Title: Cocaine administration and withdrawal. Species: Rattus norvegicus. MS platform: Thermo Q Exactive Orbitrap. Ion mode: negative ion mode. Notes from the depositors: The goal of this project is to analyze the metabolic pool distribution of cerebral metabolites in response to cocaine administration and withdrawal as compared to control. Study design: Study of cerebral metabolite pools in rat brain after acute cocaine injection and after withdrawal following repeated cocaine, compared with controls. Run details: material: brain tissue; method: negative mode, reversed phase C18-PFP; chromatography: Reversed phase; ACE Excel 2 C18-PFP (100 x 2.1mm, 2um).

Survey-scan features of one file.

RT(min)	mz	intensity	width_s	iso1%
5.78	151.1	5.7e3	12	-
5.79	939.8	1.4e4	5	-
5.79	942.4	1.2e4	9	-
5.79	693.6	1.1e4	6	-
5.79	948.0	1.1e4	9	92
5.79	976.3	1.0e4	9	-
5.79	667.4	8.8e3	5	-
5.79	357.4	7.4e3	4	-
5.79	805.2	7.0e3	2	-
5.79	985.0	5.6e3	4	-
5.80	447.5	2.5e4	14	-
5.80	915.2	1.5e4	3	-
5.80	848.8	1.5e4	6	-
5.80	972.9	1.5e4	6	-
5.80	772.2	1.4e4	3	-
5.80	227.2	1.3e4	7	-
5.80	630.8	1.2e4	7	-
5.80	872.8	1.2e4	4	-
5.80	910.2	1.1e4	4	-
5.80	883.0	1.0e4	2	-
5.80	434.4	9.8e3	7	-
5.80	977.7	8.6e3	4	-
5.80	606.8	8.6e3	7	-
5.80	750.7	7.6e3	3	-
5.80	603.6	5.6e3	2	-
5.81	674.7	3.2e4	17	-
5.81	392.6	2.6e4	5	-
5.81	886.8	2.1e4	5	-
5.81	630.4	1.5e4	4	-
5.81	676.7	1.5e4	6	-
5.81	923.4	1.4e4	3	-
5.81	581.5	1.3e4	2	-
5.81	945.0	1.3e4	4	-
5.81	657.0	1.2e4	4	-
5.81	199.1	1.2e4	27	-
5.81	951.4	1.1e4	5	-
5.81	978.5	1.1e4	6	-
5.81	858.6	1.1e4	8	-
5.81	989.9	1.0e4	4	-
5.81	895.7	1.0e4	2	-
